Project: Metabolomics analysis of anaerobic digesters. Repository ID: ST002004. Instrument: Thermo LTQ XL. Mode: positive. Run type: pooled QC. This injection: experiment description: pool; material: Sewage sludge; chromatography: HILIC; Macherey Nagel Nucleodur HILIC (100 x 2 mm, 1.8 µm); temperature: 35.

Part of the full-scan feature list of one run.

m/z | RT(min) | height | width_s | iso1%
296.927 | 15.35 | 8.5e3 | 18 | -
370.295 | 15.37 | 2.4e4 | 9 | -
185.021 | 15.37 | 1.7e4 | 12 | -
223.006 | 15.37 | 1.6e4 | 31 | -
391.224 | 15.37 | 1.4e4 | 27 | -
217.104 | 15.37 | 1.0e4 | 37 | -
167.110 | 15.37 | 9.5e3 | 12 | -
197.960 | 15.37 | 9.4e3 | 9 | -
228.493 | 15.37 | 9.2e3 | 5 | -
146.094 | 15.38 | 1.9e4 | 21 | -
164.100 | 15.38 | 1.5e4 | 28 | -
164.122 | 15.38 | 8.2e3 | 6 | -
294.929 | 15.40 | 4.2e4 | 60 | -
112.895 | 15.40 | 1.9e4 | 29 | -
61.047 | 15.40 | 1.6e4 | 11 | -
356.472 | 15.40 | 1.4e4 | 19 | -
194.509 | 15.40 | 9.6e3 | 44 | -
218.943 | 15.40 | 8.0e3 | 13 | -
256.973 | 15.41 | 9.9e4 | 122 | -
118.086 | 15.41 | 2.0e4 | 12 | -
326.067 | 15.41 | 1.7e4 | 26 | -
138.938 | 15.41 | 1.6e4 | 19 | -
60.057 | 15.41 | 1.3e4 | 25 | -
166.114 | 15.41 | 1.3e4 | 24 | -
82.026 | 15.43 | 1.1e4 | 9 | -
223.010 | 15.43 | 1.0e4 | 19 | -
196.954 | 15.44 | 1.2e4 | 14 | -
162.989 | 15.46 | 8.5e3 | 7 | -
375.250 | 15.46 | 8.2e3 | 11 | -
287.116 | 15.47 | 7.1e4 | 11 | -
81.987 | 15.47 | 6.2e4 | 30 | -
104.107 | 15.47 | 1.7e4 | 36 | -
157.996 | 15.47 | 8.0e3 | 11 | -
164.106 | 15.49 | 4.9e4 | 9 | -
98.975 | 15.49 | 3.8e4 | 8 | -
191.022 | 15.49 | 1.3e4 | 6 | -
204.141 | 15.49 | 1.2e4 | 27 | -
267.171 | 15.49 | 7.8e3 | 12 | -
164.121 | 15.50 | 1.1e4 | 13 | -
180.987 | 15.50 | 9.8e3 | 5 | -
